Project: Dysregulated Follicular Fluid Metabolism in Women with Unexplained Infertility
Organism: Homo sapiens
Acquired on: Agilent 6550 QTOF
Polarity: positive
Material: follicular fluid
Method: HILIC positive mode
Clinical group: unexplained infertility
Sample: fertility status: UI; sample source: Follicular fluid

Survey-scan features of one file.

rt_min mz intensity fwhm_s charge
15.76 341.1904 2.8e3 113 -
15.76 364.1520 2.7e3 270 -
15.76 141.0645 2.5e3 487 -
15.76 502.2258 2.4e3 422 -
15.76 111.0798 2.1e3 74 -
15.82 381.1850 5.7e3 651 -
15.82 104.0154 5.1e3 350 -
15.82 409.2434 4.8e3 34 -
15.82 113.0040 4.5e3 326 -
15.82 407.1554 3.1e3 388 -
15.82 233.1179 2.6e3 342 -
15.82 488.2130 2.6e3 461 -
15.82 349.1571 2.6e3 544 -
15.82 536.3027 2.3e3 53 -
15.82 533.3064 2.3e3 133 -
15.82 215.0016 2.2e3 300 -
15.82 449.2030 2.1e3 197 -
15.89 237.0227 5.2e3 444 -
15.89 261.0586 4.3e3 503 -
15.89 339.1851 4.2e3 74 -
15.89 344.1259 3.9e3 587 -
15.89 538.3030 3.0e3 547 -
15.89 358.1413 2.5e3 364 -
15.89 331.0913 2.4e3 543 -
15.89 254.0755 2.1e3 56 -
15.89 292.0824 1.9e3 29 -
15.89 470.2468 1.8e3 32 -
15.93 417.1766 6.7e3 582 -
15.93 679.3748 2.3e3 270 -
15.93 479.2945 2.1e3 123 -
15.93 193.0514 2.1e3 32 -
15.93 253.0308 2.0e3 42 -
15.93 448.2200 2.0e3 70 -
15.93 107.0144 1.9e3 21 -
16.00 103.0199 4.7e3 352 -
16.00 497.2444 2.6e3 241 -
16.00 481.2747 2.5e3 441 -
16.00 550.3165 2.0e3 39 -
16.00 332.1262 2.0e3 24 -
16.06 495.2896 6.4e3 112 -
16.06 398.2104 5.6e3 644 -
16.06 141.0352 5.3e3 340 -
16.06 453.2475 4.9e3 599 -
16.06 438.2690 4.7e3 236 -
16.06 268.1047 4.1e3 512 -
16.06 401.1825 3.8e3 655 -
16.06 520.3262 2.7e3 73 -
16.06 340.1538 2.6e3 42 -
16.06 447.2238 2.4e3 488 -
16.06 293.1845 2.1e3 176 -
16.06 170.1271 2.1e3 108 -
16.06 538.3295 2.0e3 25 -
16.06 371.2139 1.9e3 32 -
16.11 173.0612 6.3e3 385 -
16.11 548.2885 5.1e3 400 -
16.11 104.9989 5.1e3 329 -
16.11 349.1106 4.0e3 434 -
16.11 455.2675 3.7e3 335 -
16.11 418.1737 2.3e3 106 -
16.11 536.3160 2.2e3 17 -
16.11 475.1808 2.1e3 14 -
16.11 294.1507 1.9e3 34 -
16.17 313.0357 5.2e3 590 -
16.17 495.2624 4.8e3 112 -
16.17 273.0881 4.7e3 527 -
16.17 323.1755 4.2e3 38 -
16.17 481.2475 3.7e3 491 -
16.17 260.0942 3.4e3 606 -
16.17 278.1055 2.6e3 364 -
16.17 579.3158 2.6e3 456 -
16.17 318.1010 2.3e3 308 -
16.17 593.3120 2.0e3 25 -
16.24 307.1294 3.6e3 673 -
16.24 395.1959 3.4e3 35 -
16.24 238.1103 3.3e3 164 -
16.24 420.1933 2.5e3 533 -
16.24 388.2476 2.5e3 223 -
16.24 484.2846 2.3e3 419 -
16.24 439.2695 2.2e3 28 -
16.24 609.3394 2.1e3 34 -
16.28 382.1991 4.7e3 659 -
16.28 206.0660 3.7e3 563 -
16.28 567.2778 3.4e3 558 -
16.28 118.0004 3.3e3 330 -
16.28 127.0711 2.6e3 303 -
16.28 337.2119 2.3e3 338 -
16.28 567.3161 2.3e3 98 -
16.35 495.2852 5.9e3 56 -
16.35 411.1077 5.5e3 613 -
16.35 188.0903 4.5e3 393 -
16.35 291.0966 3.2e3 480 -
16.35 303.1346 3.0e3 619 -
16.35 472.0906 2.1e3 35 -
16.41 492.2828 2.6e3 133 -
16.41 193.0693 2.1e3 108 -
16.46 526.3033 2.6e3 422 -
16.46 244.2247 2.4e3 31 -
16.52 300.2872 4.1e3 28 -
16.58 356.3493 6.7e3 20 -
16.58 291.1927 5.4e3 21 -
16.58 486.2879 4.8e3 46 -
16.58 254.2454 4.2e3 35 -
16.58 263.0732 3.9e3 652 -
16.58 608.2665 3.8e3 27 -
16.58 362.2110 3.7e3 112 -
16.58 202.2153 3.3e3 28 -
16.58 367.2063 3.2e3 23 -
16.58 318.2966 3.0e3 20 -
16.58 607.2602 2.6e3 31 -
16.58 264.0855 2.6e3 86 -
16.58 521.3066 2.2e3 405 -
16.63 600.3541 3.5e3 40 -
16.63 467.2649 3.0e3 44 -
16.63 288.2511 2.4e3 50 -
16.69 312.3596 5.7e3 28 -
16.69 314.3389 4.4e3 25 -
16.69 474.2402 3.0e3 451 -
16.69 412.2239 2.6e3 40 -
16.75 500.2654 3.9e3 310 -
16.75 409.2424 3.8e3 24 -
16.75 263.8816 3.7e3 28 -
16.80 483.3645 6.0e3 18 -
16.80 307.1866 4.1e3 15 -
16.80 456.2429 3.3e3 241 -
16.80 539.3166 2.9e3 29 -
16.80 545.2790 2.9e3 94 -
16.87 749.5095 6.8e3 36 1
16.87 502.6720 6.4e3 36 3
16.87 591.4167 5.9e3 40 -
16.87 408.1993 3.4e3 69 -
16.87 356.2842 3.3e3 16 -
16.87 674.1741 2.8e3 51 -
16.93 311.1949 4.0e3 570 -
16.93 568.3578 3.3e3 47 -
16.93 367.2007 2.9e3 49 -
16.93 281.2926 2.7e3 29 -
16.93 538.3038 2.3e3 22 -
16.98 572.4820 6.8e3 15 -
16.98 786.5942 5.8e3 15 -
16.98 383.3176 5.3e3 53 -
16.98 495.2627 5.0e3 45 -
16.98 300.1980 2.6e3 25 -
16.98 514.3185 2.6e3 18 -
17.06 596.3946 3.7e3 52 -
17.06 310.3081 3.3e3 19 -
17.06 572.3222 2.7e3 40 -
17.12 654.5608 5.1e3 15 -
17.12 393.1173 3.7e3 111 -
17.12 346.1746 3.6e3 98 -
17.12 544.3496 3.3e3 52 -
17.12 463.1007 3.2e3 113 -
17.12 267.1280 3.1e3 16 -
17.12 379.1021 2.9e3 108 -
17.12 474.2344 2.9e3 30 -
17.12 265.0011 2.7e3 18 -
17.12 145.0977 2.2e3 18 -
17.17 801.6762 4.8e3 26 -
17.17 384.7692 3.9e3 15 -
17.17 686.5525 3.3e3 15 -
17.17 411.3440 3.1e3 23 -
17.17 293.2078 2.9e3 16 -
17.17 568.5635 2.8e3 20 -
17.17 319.0444 2.5e3 30 -
17.25 496.2426 5.6e3 42 -
17.25 714.5880 5.4e3 23 -
17.25 700.5683 4.2e3 18 -
17.25 485.3540 3.6e3 46 -
17.25 395.1964 2.9e3 38 -
17.31 439.3749 5.9e3 34 -
17.31 317.1121 5.9e3 609 -
17.31 291.1331 5.8e3 580 -
17.31 243.1810 5.1e3 34 -
17.31 728.5983 4.5e3 19 -
17.31 742.6161 4.0e3 16 -
17.31 254.1428 4.0e3 667 -
17.31 363.1735 3.0e3 628 -
17.31 242.1256 2.9e3 60 -
17.31 420.1939 2.7e3 49 -
17.31 358.1419 2.3e3 45 -
17.36 467.4053 5.5e3 30 -
17.36 475.2924 4.4e3 15 -
17.36 339.1623 4.0e3 66 -
17.36 103.0199 2.5e3 315 -
17.36 244.1098 2.2e3 84 -
17.36 229.0963 2.2e3 226 -
17.44 790.6828 6.2e3 15 -
17.44 842.7025 5.5e3 15 -
17.44 856.7201 5.1e3 15 -
17.44 726.6503 5.0e3 15 -
17.44 381.2949 4.7e3 30 -
17.44 243.1117 2.5e3 82 -
17.50 844.7297 7.0e3 14 -
17.50 495.4363 6.8e3 22 -
17.50 521.4517 6.4e3 19 -
17.50 804.7008 6.1e3 15 -
17.50 509.4519 5.1e3 19 -
17.50 419.0836 4.5e3 91 -
17.50 884.7506 4.3e3 14 -
17.50 179.0554 2.2e3 113 -
17.56 575.4979 6.1e3 18 -
